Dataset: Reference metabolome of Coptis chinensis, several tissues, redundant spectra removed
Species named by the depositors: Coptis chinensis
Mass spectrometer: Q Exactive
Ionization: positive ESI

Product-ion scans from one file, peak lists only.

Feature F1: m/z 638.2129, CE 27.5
big peaks (above 40% of base peak) at m/z 320.092.
mid-size peaks (10-40%) at m/z 638.214.
small peaks (below 10%) at m/z 292.096.

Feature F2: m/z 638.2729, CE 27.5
big peaks (above 40% of base peak) at m/z 638.273.
small peaks (below 10%) at m/z 72.950,81.046,118.067,165.813,205.261,250.184,427.390,449.193,491.204,492.216,501.235,519.237,551.255,561.248,579.257,620.256.

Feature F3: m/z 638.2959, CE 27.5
big peaks (above 40% of base peak) at m/z 336.123,638.297.
mid-size peaks (10-40%) at m/z 320.092,321.099.
small peaks (below 10%) at m/z 285.076,286.079,287.081,292.096,306.077,334.107.

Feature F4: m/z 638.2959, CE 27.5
big peaks (above 40% of base peak) at m/z 336.123,638.297.
mid-size peaks (10-40%) at m/z 320.092,321.099.
small peaks (below 10%) at m/z 285.076,286.079,287.081,292.096,306.077,334.107.

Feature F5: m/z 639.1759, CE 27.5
big peaks (above 40% of base peak) at m/z 320.092.

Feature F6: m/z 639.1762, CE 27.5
big peaks (above 40% of base peak) at m/z 609.129,639.175.
mid-size peaks (10-40%) at m/z 452.113,581.134,595.150,607.150,623.145.
small peaks (below 10%) at m/z 320.092,321.095,322.107,334.108,336.120,424.118,624.152.

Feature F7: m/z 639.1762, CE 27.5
big peaks (above 40% of base peak) at m/z 609.129,639.175.
mid-size peaks (10-40%) at m/z 452.113,581.134,595.150,607.150,623.145.
small peaks (below 10%) at m/z 320.092,321.095,322.107,334.108,336.120,424.118,624.152.

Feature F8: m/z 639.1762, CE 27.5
big peaks (above 40% of base peak) at m/z 609.129,639.175.
mid-size peaks (10-40%) at m/z 452.113,581.134,595.150,607.150,623.145.
small peaks (below 10%) at m/z 320.092,321.095,322.107,334.108,336.120,424.118,624.152.

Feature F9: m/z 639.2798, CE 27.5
big peaks (above 40% of base peak) at m/z 459.217,606.284,639.279.
mid-size peaks (10-40%) at m/z 547.274.
small peaks (below 10%) at m/z 152.883,193.037,223.142,461.234,519.241,531.236,538.213,609.622,621.275.

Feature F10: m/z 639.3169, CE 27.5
big peaks (above 40% of base peak) at m/z 639.309.
mid-size peaks (10-40%) at m/z 493.219,507.234,579.301.
small peaks (below 10%) at m/z 93.070,95.086,434.209,435.218,448.223,449.196,451.213,461.198,463.207,465.230,477.230,479.202,494.228,506.264,517.219,523.231,535.228,537.249,547.234,551.233,561.293,565.245,566.253,567.266.

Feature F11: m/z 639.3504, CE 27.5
big peaks (above 40% of base peak) at m/z 639.350.
small peaks (below 10%) at m/z 63.909,81.071,95.086,190.050,286.310,379.418,381.069,391.220,582.136.

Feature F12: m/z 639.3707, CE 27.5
big peaks (above 40% of base peak) at m/z 320.092,321.095,639.379.
small peaks (below 10%) at m/z 51.040,60.978,69.071,337.127,354.327,507.554,577.739.

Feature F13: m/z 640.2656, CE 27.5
big peaks (above 40% of base peak) at m/z 336.123.
mid-size peaks (10-40%) at m/z 321.100,640.267.
small peaks (below 10%) at m/z 292.097,320.091,339.253.

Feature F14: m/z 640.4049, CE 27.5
big peaks (above 40% of base peak) at m/z 336.123.
mid-size peaks (10-40%) at m/z 99.045,320.091,321.100.
small peaks (below 10%) at m/z 67.055,81.071,292.096.

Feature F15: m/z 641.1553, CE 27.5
big peaks (above 40% of base peak) at m/z 641.154.
mid-size peaks (10-40%) at m/z 489.108,580.128,583.113,597.131,625.123.
small peaks (below 10%) at m/z 50.928,128.063,129.950,136.895,257.950,309.003,319.082,320.093,334.108,335.112,336.123,357.714,551.124,552.133,553.135,626.129.

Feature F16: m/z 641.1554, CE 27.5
big peaks (above 40% of base peak) at m/z 641.154.
mid-size peaks (10-40%) at m/z 489.108,580.126,583.114,597.128,625.125.
small peaks (below 10%) at m/z 58.066,172.082,319.084,320.091,334.108,336.122,513.107,523.127,551.125,552.131,553.137,568.124,580.425,608.118,611.108,626.131.

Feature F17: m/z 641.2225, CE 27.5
big peaks (above 40% of base peak) at m/z 167.070,181.049,641.231.
mid-size peaks (10-40%) at m/z 145.065,173.060,336.124.
small peaks (below 10%) at m/z 107.050,117.070,137.060,165.055,201.056,203.071,205.086,233.081,320.091,321.097,322.103,334.106,337.127,339.142,385.127,415.138.

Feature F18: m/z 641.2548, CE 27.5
big peaks (above 40% of base peak) at m/z 161.060,311.127,343.154.
mid-size peaks (10-40%) at m/z 137.060,175.076,265.086,293.118,297.113,336.124,337.126.
small peaks (below 10%) at m/z 85.029,163.075,177.091,219.101,261.092,321.098,325.143,462.174.

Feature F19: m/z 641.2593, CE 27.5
big peaks (above 40% of base peak) at m/z 641.259.
mid-size peaks (10-40%) at m/z 67.055,81.071,105.071.
small peaks (below 10%) at m/z 50.896,64.949,85.066,93.070,95.086,107.086,109.102,119.086,121.101,131.085,141.170,145.101,369.119,559.028,623.423.

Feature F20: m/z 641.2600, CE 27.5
big peaks (above 40% of base peak) at m/z 608.262.
mid-size peaks (10-40%) at m/z 475.212,549.247,641.263.
small peaks (below 10%) at m/z 81.070,145.101,201.105,477.227,535.227,624.255.

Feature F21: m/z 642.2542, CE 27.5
big peaks (above 40% of base peak) at m/z 281.080,296.104,642.257.
mid-size peaks (10-40%) at m/z 58.066,282.089,403.118.
small peaks (below 10%) at m/z 63.024,65.040,70.066,85.029,89.040,91.055,135.045,139.040,149.060,188.072,207.081,252.079,263.070,265.086,279.065,295.097,324.124,375.124.

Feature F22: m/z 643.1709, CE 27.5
big peaks (above 40% of base peak) at m/z 643.170.
mid-size peaks (10-40%) at m/z 320.092,334.108,336.122,627.140.
small peaks (below 10%) at m/z 318.077,319.086,321.098,322.106,335.113,337.126,585.130,599.145,600.151,615.174,628.146.

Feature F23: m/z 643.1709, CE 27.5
big peaks (above 40% of base peak) at m/z 643.170.
mid-size peaks (10-40%) at m/z 304.096,320.092,336.123.
small peaks (below 10%) at m/z 74.946,263.095,275.093,276.103,291.089,306.076,307.084,319.084,321.098,322.103,334.108,335.109,337.125,338.057,348.123,467.652,545.277,583.150,611.142,615.175,627.141.

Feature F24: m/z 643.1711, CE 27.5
big peaks (above 40% of base peak) at m/z 643.169.
mid-size peaks (10-40%) at m/z 320.091,334.108,336.123,627.143.
small peaks (below 10%) at m/z 150.037,167.071,207.913,264.872,300.992,303.881,304.061,319.082,321.096,335.110,337.129,352.152,454.091,582.132,583.136,585.128,597.124,598.126,599.140,612.149,613.120,628.145,630.332.

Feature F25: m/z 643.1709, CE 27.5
big peaks (above 40% of base peak) at m/z 643.171.
mid-size peaks (10-40%) at m/z 320.090,334.108,336.121,491.127,582.142,585.126,599.146,627.139.
small peaks (below 10%) at m/z 71.908,106.871,220.994,251.162,319.084,321.099,335.112,337.126,416.449,515.120,553.141,554.146,569.135,570.139,610.135,611.144,613.133,628.151.

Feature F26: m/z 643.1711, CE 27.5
big peaks (above 40% of base peak) at m/z 643.169.
mid-size peaks (10-40%) at m/z 320.092,627.139.
small peaks (below 10%) at m/z 85.029,99.044,170.991,307.081,318.075,319.083,321.096,334.107,335.112,336.084,336.124,337.127,349.791,350.102,351.103,401.833,599.143,600.158,615.175,628.150.

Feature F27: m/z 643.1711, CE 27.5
big peaks (above 40% of base peak) at m/z 643.169.
mid-size peaks (10-40%) at m/z 320.091,334.108,336.123,627.143.
small peaks (below 10%) at m/z 150.037,167.071,207.913,264.872,300.992,303.881,304.061,319.082,321.096,335.110,337.129,352.152,454.091,582.132,583.136,585.128,597.124,598.126,599.140,612.149,613.120,628.145,630.332.

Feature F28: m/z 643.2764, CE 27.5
big peaks (above 40% of base peak) at m/z 643.277.
mid-size peaks (10-40%) at m/z 321.099,336.123,337.126.
small peaks (below 10%) at m/z 292.096,320.090,322.104,334.108,335.113,461.192,462.204,477.226,479.243,509.213,510.223,519.238,523.231,533.215,537.249,549.250,551.230,553.244,555.256,565.248,583.251,584.260,593.234,625.264.

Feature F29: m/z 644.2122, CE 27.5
big peaks (above 40% of base peak) at m/z 319.084,334.107.
mid-size peaks (10-40%) at m/z 290.081,318.076,644.213.
small peaks (below 10%) at m/z 99.044,175.039,207.065,208.069,304.060.

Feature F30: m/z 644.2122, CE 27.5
big peaks (above 40% of base peak) at m/z 319.084,334.107.
mid-size peaks (10-40%) at m/z 290.081,318.076,644.213.
small peaks (below 10%) at m/z 99.044,175.039,207.065,208.069,304.060.

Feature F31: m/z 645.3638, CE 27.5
big peaks (above 40% of base peak) at m/z 333.136,337.128,351.147,352.154,353.158,645.365.
mid-size peaks (10-40%) at m/z 174.990,185.011,189.006,308.128,309.131,322.107,336.123,338.134.
small peaks (below 10%) at m/z 95.086,131.000,140.984,169.016,177.022,199.027,203.021,209.011,211.026,215.021,223.026,320.091,321.098,323.107.

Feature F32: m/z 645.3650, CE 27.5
big peaks (above 40% of base peak) at m/z 189.006,333.135,351.146,352.154,353.157.
mid-size peaks (10-40%) at m/z 131.000,169.016,174.990,185.010,199.027,203.021,209.010,321.098,322.105,336.122,337.128,338.134,352.081.
small peaks (below 10%) at m/z 140.984,170.995,177.021,183.031,191.037,211.025,215.021,308.128,339.072,353.084.

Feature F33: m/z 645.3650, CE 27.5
big peaks (above 40% of base peak) at m/z 189.006,333.135,351.146,352.154,353.157.
mid-size peaks (10-40%) at m/z 131.000,169.016,174.990,185.010,199.027,203.021,209.010,321.098,322.105,336.122,337.128,338.134,352.081.
small peaks (below 10%) at m/z 140.984,170.995,177.021,183.031,191.037,211.025,215.021,308.128,339.072,353.084.

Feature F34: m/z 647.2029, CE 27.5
big peaks (above 40% of base peak) at m/z 647.204.
mid-size peaks (10-40%) at m/z 221.049,235.046,294.058,319.066,337.077,347.062,355.087,383.086.
small peaks (below 10%) at m/z 143.019,155.019,161.030,173.030,185.066,197.066,201.024,203.041,223.046,227.077,253.056,277.056,279.072,287.100,289.057,293.052,305.108,365.076,401.093.

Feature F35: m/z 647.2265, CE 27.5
big peaks (above 40% of base peak) at m/z 647.224.
small peaks (below 10%) at m/z 58.995,71.086,220.130,541.171,629.218.

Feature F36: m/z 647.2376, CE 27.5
big peaks (above 40% of base peak) at m/z 192.102,647.239.
mid-size peaks (10-40%) at m/z 190.086,204.102,326.139,340.154.
small peaks (below 10%) at m/z 177.079,341.162,374.142,485.164.

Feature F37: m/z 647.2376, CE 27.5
big peaks (above 40% of base peak) at m/z 192.102,647.239.
mid-size peaks (10-40%) at m/z 190.086,204.102,326.139,340.154.
small peaks (below 10%) at m/z 177.079,341.162,374.142,485.164.

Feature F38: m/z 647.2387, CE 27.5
big peaks (above 40% of base peak) at m/z 336.086,647.236.
mid-size peaks (10-40%) at m/z 292.061,320.055,321.063.
small peaks (below 10%) at m/z 310.144,319.084,320.092,321.096,322.071,334.108,336.119,337.127.

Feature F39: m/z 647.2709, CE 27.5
big peaks (above 40% of base peak) at m/z 167.070,193.086,211.096.
mid-size peaks (10-40%) at m/z 105.070,133.065,165.091,319.082,320.089,325.107,334.110,335.111,337.107,357.132,369.133,375.144,381.133,387.143,399.141,401.162,417.155.
small peaks (below 10%) at m/z 150.068,195.065,205.086,249.091,277.086,305.090,373.129,427.176.

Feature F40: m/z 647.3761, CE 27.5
big peaks (above 40% of base peak) at m/z 647.376.
mid-size peaks (10-40%) at m/z 194.115,220.131.
small peaks (below 10%) at m/z 81.019,85.029,94.027,95.086,150.089,151.098,180.099,206.116,208.131,222.110,223.117,234.147,236.126,248.162,280.149,318.240,320.257,350.232,379.252,554.431.

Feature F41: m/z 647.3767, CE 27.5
big peaks (above 40% of base peak) at m/z 647.377.
mid-size peaks (10-40%) at m/z 194.116,220.131.
small peaks (below 10%) at m/z 81.019,94.027,105.071,118.012,136.074,164.106,178.121,180.101,206.116,208.132,222.148,223.119,234.147,236.126,237.134,248.162,251.149,280.153,318.242,320.256,350.231,352.245,382.461,473.209,561.306.

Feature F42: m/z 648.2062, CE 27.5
big peaks (above 40% of base peak) at m/z 278.081,306.076,648.208.
small peaks (below 10%) at m/z 304.096,307.084,308.091,319.084,320.087,334.107,335.111,336.115,468.144.

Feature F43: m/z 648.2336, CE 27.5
big peaks (above 40% of base peak) at m/z 319.084,334.107.
mid-size peaks (10-40%) at m/z 318.076,648.233.
small peaks (below 10%) at m/z 290.081,304.061.

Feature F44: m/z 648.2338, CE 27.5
big peaks (above 40% of base peak) at m/z 319.084,334.107.
mid-size peaks (10-40%) at m/z 318.076,320.091,648.236.
small peaks (below 10%) at m/z 290.081,302.082,304.060,335.111,336.124.

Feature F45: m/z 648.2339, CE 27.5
big peaks (above 40% of base peak) at m/z 319.084,334.107.
mid-size peaks (10-40%) at m/z 58.066,318.076,320.091,648.231.
small peaks (below 10%) at m/z 290.081,302.081,304.061.

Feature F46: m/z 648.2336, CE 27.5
big peaks (above 40% of base peak) at m/z 319.084,334.107.
mid-size peaks (10-40%) at m/z 318.076,648.233.
small peaks (below 10%) at m/z 290.081,304.061.

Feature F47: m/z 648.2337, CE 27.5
big peaks (above 40% of base peak) at m/z 319.084,334.107.
mid-size peaks (10-40%) at m/z 648.234.
small peaks (below 10%) at m/z 290.081,304.061,318.076.

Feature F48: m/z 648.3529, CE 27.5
big peaks (above 40% of base peak) at m/z 58.066,648.354.
mid-size peaks (10-40%) at m/z 297.076,323.114,336.126,337.127,338.136,357.157.
small peaks (below 10%) at m/z 279.063,292.098,294.111,312.099,320.092,321.070,321.099,322.104,333.112,356.149,406.156.

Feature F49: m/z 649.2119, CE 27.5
big peaks (above 40% of base peak) at m/z 175.039,207.065.
mid-size peaks (10-40%) at m/z 119.049,147.044,163.039,369.118.
small peaks (below 10%) at m/z 180.065,263.091,307.117,320.092,336.123,649.216.

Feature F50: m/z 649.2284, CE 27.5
big peaks (above 40% of base peak) at m/z 181.086,310.120,320.093,321.097,336.124,341.139,589.204.
mid-size peaks (10-40%) at m/z 157.064,190.063,205.087,217.086,261.076,295.096,329.139,334.106,336.086,337.126,338.136,459.144,505.183,649.237.
small peaks (below 10%) at m/z 161.060,283.097,298.121,311.090,319.084,322.105,459.298.

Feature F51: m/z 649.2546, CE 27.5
big peaks (above 40% of base peak) at m/z 649.253.
mid-size peaks (10-40%) at m/z 323.115,334.107,336.117,338.138.
small peaks (below 10%) at m/z 294.111,308.091,319.082,320.088,320.127,321.093,322.106,335.107,335.142,427.167,441.179,442.161,452.150,456.147,457.214,470.160,482.124,486.192,524.204,605.228,615.206,619.207,633.225.
